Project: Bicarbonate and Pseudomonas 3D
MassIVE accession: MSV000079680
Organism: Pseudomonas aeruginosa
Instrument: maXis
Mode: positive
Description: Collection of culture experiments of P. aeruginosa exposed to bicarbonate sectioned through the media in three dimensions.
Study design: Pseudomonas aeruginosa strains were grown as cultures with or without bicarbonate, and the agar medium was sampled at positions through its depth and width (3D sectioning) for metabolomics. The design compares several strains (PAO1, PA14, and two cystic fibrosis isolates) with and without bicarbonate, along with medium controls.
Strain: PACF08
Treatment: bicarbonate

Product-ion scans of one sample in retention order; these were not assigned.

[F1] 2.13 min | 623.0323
[265.9470,19];[298.1380,18];[351.9700,25];[369.0889,25];[372.7909,36];[380.8902,19];[393.9649,31];[406.8642,16];[424.8036,27];[465.3099,23];[468.9143,35];[477.9753,31];[478.0101,33];[478.0405,14];[478.7014,20];[484.9013,14];[495.3527,20];[495.9944,21];[496.3884,15];[509.0948,13];[536.7609,20];[539.9982,100];[542.0005,20];[564.2095,20];[581.2344,15];[599.4755,23];[599.5193,27];[602.0138,30].

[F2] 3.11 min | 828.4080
[101.0726,7];[186.0770,5];[213.0886,11];[214.1129,5];[242.1481,19];[243.1535,6];[244.0928,5];[276.1151,5];[341.1508,9];[341.2167,10];[342.1470,5];[440.2156,5];[467.7097,5];[471.1708,10];[487.7635,5];[488.0385,5];[488.1976,100];[489.1984,20];[569.2468,5];[571.2520,5];[579.1465,7];[587.2665,19];[588.2741,7];[609.1012,6];[658.3099,5];[681.3534,9];[682.3693,5];[828.4041,17].

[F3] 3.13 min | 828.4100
[131.1207,12];[197.1287,11];[216.0780,15];[242.1469,14];[258.1443,11];[259.0970,14];[276.1166,17];[341.1462,31];[341.2288,13];[342.1535,15];[353.2004,17];[440.2309,10];[462.7880,12];[470.1942,12];[471.1699,18];[484.7789,10];[486.8161,14];[488.2010,100];[488.2601,12];[490.2122,14];[553.2899,10];[587.2642,30];[588.2689,11];[620.7937,11];[655.5287,11];[735.6641,12];[775.7690,10];[828.4011,47].

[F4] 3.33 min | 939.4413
[226.1178,13];[300.0770,13];[309.1768,14];[327.1547,13];[339.1781,14];[444.7593,13];[445.2215,14];[465.1920,20];[520.2650,14];[541.2190,14];[558.3042,13];[576.3163,13];[608.2681,15];[620.4818,12];[633.3401,22];[681.2585,14];[691.3399,14];[727.2791,18];[746.0358,12];[780.3934,12];[789.3773,18];[807.3856,21];[818.8942,16];[820.2599,15];[892.1991,12];[893.5355,13];[921.4452,16];[939.4376,100].

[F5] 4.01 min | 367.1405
[101.9518,10];[108.0454,17];[148.0863,11];[168.0750,10];[188.1681,9];[193.1330,13];[195.0879,23];[196.0946,13];[198.0843,13];[210.0978,10];[211.0860,100];[212.0904,10];[213.0904,9];[215.0565,9];[222.9129,9];[226.9703,9];[227.0542,10];[236.0890,9];[238.1045,22];[244.8738,9];[251.0777,9];[293.0800,10];[306.0078,10];[321.2136,12];[322.0941,10];[334.1049,9];[339.1487,9];[367.1383,17].

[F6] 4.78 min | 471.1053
[82.9447,7];[142.9477,8];[195.1046,11];[196.1082,9];[206.1117,9];[207.0287,9];[210.9454,9];[227.0688,10];[229.1012,9];[240.0943,7];[242.0015,7];[247.0483,100];[248.0480,24];[248.0908,7];[249.1125,9];[249.1439,7];[255.1014,9];[257.9202,10];[284.0507,10];[305.1490,8];[309.9806,10];[313.2298,10];[330.9364,8];[349.0481,9];[353.1638,9];[389.1660,7];[417.1640,10];[457.1938,8].

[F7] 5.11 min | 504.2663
[96.0584,12];[126.8630,15];[167.1075,14];[223.1313,13];[229.0594,12];[239.1316,16];[241.0998,11];[242.9428,12];[250.1808,14];[271.2668,19];[278.1490,13];[286.9025,11];[295.1936,16];[306.2477,12];[319.0831,14];[331.0092,13];[345.2304,24];[367.0791,12];[371.6864,17];[382.1870,12];[402.0351,12];[407.2411,16];[459.2710,13];[461.2839,16];[468.2373,25];[486.2536,26];[502.2292,13];[504.2634,100].

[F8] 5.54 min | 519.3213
[159.0636,11];[159.1389,8];[166.1529,7];[184.9832,11];[193.1219,10];[196.9137,10];[203.8864,9];[212.9888,11];[221.1505,9];[231.1006,9];[243.0667,8];[248.0630,7];[249.1537,16];[253.1038,10];[260.1640,100];[261.1669,25];[262.0680,12];[267.2061,10];[277.0826,11];[301.0417,8];[318.1428,10];[322.9293,10];[325.1729,10];[341.1649,8];[342.2195,8];[358.8613,8];[440.2390,11];[445.1238,9].

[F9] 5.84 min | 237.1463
[62.9169,8];[64.9978,7];[77.8813,7];[93.0701,7];[102.0361,7];[129.0485,6];[130.0598,8];[146.0493,7];[151.0545,8];[152.0505,6];[153.0743,7];[166.0652,7];[167.0757,9];[168.0750,6];[171.0542,9];[178.0762,7];[179.0611,28];[180.0709,36];[181.0625,6];[192.0658,25];[193.0763,86];[194.0849,100];[194.1356,7];[195.0945,21];[196.1029,7];[198.0898,8];[207.0613,13];[234.0896,6].

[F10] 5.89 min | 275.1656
[91.8601,11];[116.0502,10];[117.0523,10];[117.0717,11];[117.9940,13];[124.9936,13];[125.0869,10];[136.9308,10];[144.0495,24];[145.0540,12];[146.0660,12];[153.1848,14];[158.0600,20];[159.0684,100];[162.0553,54];[165.0528,11];[172.0778,30];[172.9597,13];[175.0627,18];[177.0487,11];[186.0893,77];[187.0927,26];[201.1113,10];[213.1685,11];[214.1302,12];[230.1253,14];[230.1706,10];[257.1738,10].

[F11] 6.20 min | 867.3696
[116.1038,10];[176.0636,8];[223.1740,7];[224.8758,7];[260.0125,8];[288.9294,6];[293.1751,6];[366.1426,6];[367.9706,7];[437.1937,16];[453.1681,100];[453.2305,9];[454.1736,51];[455.1837,11];[456.1770,7];[482.9682,6];[520.9583,10];[527.1011,7];[533.2387,8];[540.1738,7];[540.2939,6];[594.6472,6];[627.2034,7];[643.1489,7];[679.1581,7];[683.3242,6];[714.1495,7];[723.1818,8].

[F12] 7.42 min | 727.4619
[111.0412,11];[142.9454,9];[184.0732,13];[189.0306,9];[215.0767,11];[245.2003,9];[279.1543,8];[288.0077,9];[289.1457,9];[300.2523,11];[303.2287,9];[309.1974,9];[335.1228,8];[342.3186,14];[390.2769,9];[391.2789,10];[412.0929,9];[415.2504,10];[448.2156,9];[464.3240,9];[467.2712,11];[482.3044,10];[504.2354,9];[520.3052,9];[671.4462,8];[682.3737,9];[723.3475,9];[727.4598,100].

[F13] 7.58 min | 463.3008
[130.1594,13];[135.0785,9];[141.0480,9];[145.1018,12];[159.0810,8];[164.9277,12];[173.0251,13];[184.0919,12];[185.0750,10];[209.1420,12];[237.1130,9];[247.1275,9];[281.2369,9];[289.1558,11];[290.1434,12];[309.1448,10];[337.1607,9];[337.2035,8];[351.2017,9];[362.2162,9];[375.2122,10];[377.2016,8];[378.1944,11];[392.2071,10];[399.2217,9];[416.2957,10];[418.2890,10];[463.3023,100].

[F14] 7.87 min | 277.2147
[94.0391,10];[108.0867,5];[111.0433,11];[121.0279,24];[122.0312,5];[146.0631,15];[147.0672,11];[149.0227,100];[150.0301,20];[151.0691,9];[161.0982,7];[165.1832,7];[171.0359,10];[175.0608,8];[175.0943,11];[179.0354,8];[188.0698,27];[189.0689,12];[190.0952,9];[192.9230,12];[201.0438,20];[206.1176,5];[216.0894,9];[217.1427,10];[219.0655,10];[223.1205,13];[231.1730,12];[244.1246,7].

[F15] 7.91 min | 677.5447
[80.9492,14];[104.1086,15];[150.0618,12];[152.1093,14];[161.1285,14];[175.1128,14];[184.0714,34];[199.1711,13];[263.1567,13];[284.9160,12];[304.2613,22];[315.9695,15];[317.2499,14];[333.2401,17];[343.2054,13];[347.2164,16];[347.3053,13];[349.2360,29];[350.2654,100];[351.2324,17];[351.2711,23];[376.2489,25];[377.2663,23];[377.3117,14];[379.2129,22];[381.1693,12];[418.6802,13];[431.1979,13].

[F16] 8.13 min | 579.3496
[114.8819,13];[124.0376,10];[181.0357,13];[181.9891,10];[183.0982,13];[184.0732,20];[184.1325,16];[185.9902,11];[194.1591,12];[213.0932,14];[221.1268,13];[243.0862,13];[251.1604,12];[265.1143,12];[278.2185,11];[303.2321,10];[303.7204,11];[305.2430,26];[307.2613,11];[321.2535,11];[324.2164,12];[331.1675,13];[361.2298,11];[389.1978,11];[423.2560,10];[445.2117,10];[576.4116,21];[579.3494,100].

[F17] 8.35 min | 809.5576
[175.0916,13];[177.1122,11];[184.0729,79];[238.1917,10];[248.0565,10];[284.8823,12];[294.1185,10];[347.2495,12];[349.2415,13];[351.3360,12];[365.2492,10];[366.3137,11];[367.2234,11];[388.1826,12];[447.1219,13];[477.0497,10];[479.2968,13];[508.4935,12];[603.5383,14];[627.5358,16];[640.0119,10];[643.5217,12];[692.5049,10];[731.4208,10];[731.7487,12];[741.5352,12];[807.6634,11];[809.5627,100].

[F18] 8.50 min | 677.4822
[117.0932,19];[194.1203,13];[223.0967,13];[227.2457,15];[241.1212,14];[264.0893,13];[277.2081,13];[279.2737,18];[285.8661,15];[306.2439,12];[336.2516,15];[347.2596,27];[347.3014,13];[348.2518,13];[349.1189,15];[349.2335,13];[349.2696,59];[350.2741,28];[351.2513,100];[352.2560,23];[356.2900,13];[366.2642,12];[377.1805,15];[382.2798,13];[398.2692,16];[401.2101,13];[585.2565,15];[677.4764,54].

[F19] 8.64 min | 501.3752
[121.0998,9];[124.0886,12];[131.0842,12];[167.0972,10];[193.1192,8];[197.0839,9];[202.0315,9];[207.1241,8];[210.9861,11];[215.1264,8];[218.9449,9];[235.1628,12];[266.0571,8];[267.3004,10];[267.9670,9];[271.2930,14];[283.2576,10];[303.0800,9];[305.3265,8];[322.1868,10];[345.3264,10];[345.9952,10];[347.9947,9];[353.2315,9];[359.1702,9];[386.0281,13];[449.2095,9];[501.3755,100].

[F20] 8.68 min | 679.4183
[142.9456,8];[184.0739,18];[267.1228,4];[289.0075,5];[306.2549,4];[319.2664,5];[324.1882,4];[324.2526,4];[325.1927,5];[327.1620,4];[349.2681,9];[350.2569,5];[351.2581,6];[366.3371,4];[375.2976,7];[379.2736,10];[383.2499,5];[417.1823,4];[421.2347,5];[434.1754,6];[472.2377,6];[490.2608,4];[524.4765,5];[592.6284,6];[646.7843,5];[677.3958,4];[677.4786,9];[679.4193,100].

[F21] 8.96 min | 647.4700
[197.0699,6];[199.1571,7];[223.1057,6];[248.2383,7];[249.1630,6];[254.1483,8];[265.2659,6];[267.2061,6];[276.8675,6];[282.2749,7];[293.1717,10];[301.1348,6];[305.1285,8];[306.1467,7];[308.2650,6];[333.2733,8];[342.1716,7];[350.2505,7];[351.1611,7];[352.2944,6];[359.3095,6];[417.2538,6];[427.1911,7];[464.9753,6];[517.3939,6];[645.3005,6];[645.5204,7];[647.4694,100].

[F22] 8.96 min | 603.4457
[107.0868,60];[120.0826,86];[125.0737,89];[137.0914,78];[162.1090,84];[190.2159,64];[212.1165,71];[237.1346,67];[242.1224,96];[273.2675,70];[279.1311,78];[280.1449,71];[289.2573,65];[293.2043,65];[295.2379,67];[310.2050,62];[333.2738,64];[335.2593,64];[361.1997,81];[375.2857,69];[409.1445,66];[410.2631,100];[420.3454,89];[485.3389,78];[491.2679,62];[540.2709,67];[561.3846,62];[587.5770,70].

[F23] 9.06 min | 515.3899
[101.0745,11];[122.1125,10];[128.9852,9];[132.1034,9];[149.0553,9];[149.1282,9];[184.0748,9];[193.1633,9];[236.1743,9];[248.1286,11];[264.1572,9];[264.2678,13];[265.2748,12];[267.1378,9];[282.2815,16];[283.2039,9];[353.1940,9];[381.3400,9];[390.2533,9];[397.4050,9];[428.2557,12];[455.2369,8];[457.2962,8];[471.3059,9];[491.0394,10];[508.5805,10];[511.5689,15];[515.3903,100].

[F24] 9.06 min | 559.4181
[125.1314,13];[127.0376,16];[135.1202,12];[156.9970,14];[163.0771,13];[171.0567,19];[185.8954,20];[186.9837,12];[193.0279,12];[213.0467,17];[228.0615,12];[240.1191,11];[252.1242,12];[265.2503,14];[267.1150,11];[280.2879,12];[284.2888,12];[299.2370,14];[308.7257,16];[323.2257,14];[332.2506,20];[367.3569,16];[371.2072,14];[437.3657,12];[517.3192,12];[557.3885,13];[557.4634,12];[559.4200,100].

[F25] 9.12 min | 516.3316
[98.0619,10];[99.1139,11];[121.0654,10];[174.1135,12];[184.0762,11];[201.1935,10];[202.1240,10];[220.1332,16];[221.1172,13];[239.2393,16];[248.1285,32];[266.1374,19];[275.1605,11];[288.1296,13];[297.1848,12];[301.2041,10];[304.1540,10];[342.3044,10];[344.1827,23];[344.2305,14];[400.2559,18];[404.2056,23];[405.2023,11];[456.3078,32];[456.3453,11];[457.3159,13];[512.5455,10];[516.3323,100].

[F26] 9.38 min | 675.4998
[137.1358,16];[144.0791,14];[151.1426,16];[155.0160,13];[173.1013,14];[175.1498,18];[184.0746,26];[201.1286,13];[216.1190,13];[257.8985,14];[291.1674,13];[308.2200,14];[335.2506,13];[361.3159,20];[373.2941,13];[373.3210,14];[389.3055,13];[393.2866,13];[407.3056,14];[408.3131,15];[418.3188,13];[419.2870,13];[440.3687,14];[529.8573,13];[560.2555,17];[618.5129,14];[636.3674,13];[675.5049,100].

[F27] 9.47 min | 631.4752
[101.0747,15];[127.1476,11];[131.0343,16];[134.0734,9];[136.0578,10];[151.1158,11];[184.8861,10];[192.9398,11];[210.1239,11];[211.0979,13];[223.9649,10];[235.1322,11];[272.2534,9];[281.0909,10];[297.1814,11];[307.1879,17];[321.1897,10];[323.1690,9];[337.2371,11];[340.1417,11];[367.3422,9];[387.2792,10];[403.3232,12];[441.3412,9];[477.2980,10];[629.4590,18];[629.6659,9];[631.4727,100].

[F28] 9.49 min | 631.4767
[110.1008,14];[172.1325,13];[205.0899,11];[245.1666,12];[251.1347,14];[264.1674,12];[265.1861,12];[280.1653,12];[293.1757,16];[295.1564,12];[306.2481,14];[321.2414,12];[322.1659,15];[323.2478,12];[335.2836,12];[339.2809,12];[345.2087,13];[360.3018,14];[375.3056,15];[389.3005,12];[405.2865,12];[443.2686,15];[450.3231,16];[478.3193,12];[629.3571,14];[629.4761,17];[629.5420,13];[631.4735,100].

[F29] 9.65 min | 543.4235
[102.0543,9];[106.0874,11];[107.0869,10];[117.0783,10];[134.0665,9];[139.0730,19];[167.0741,10];[185.0821,14];[203.1237,9];[204.1222,11];[211.0873,10];[225.0740,16];[257.2859,13];[258.1475,11];[281.0708,9];[281.1408,13];[293.1618,12];[311.2985,11];[335.2214,9];[348.2101,10];[355.3382,9];[370.2624,16];[380.2544,9];[427.2243,10];[453.3818,9];[526.5451,10];[540.5440,11];[543.4203,100].

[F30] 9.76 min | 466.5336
[83.0860,10];[109.0996,9];[110.0756,9];[111.0600,8];[123.1162,10];[135.1017,7];[184.0732,8];[190.8991,8];[206.1661,9];[209.1048,8];[209.1307,8];[214.2525,10];[219.1125,7];[225.1799,10];[242.2925,11];[257.1167,8];[275.2425,8];[281.1438,8];[286.0410,7];[287.2694,7];[294.1664,7];[358.1649,7];[372.1730,7];[377.4219,9];[382.2489,7];[450.4403,7];[464.3509,7];[466.5335,100].
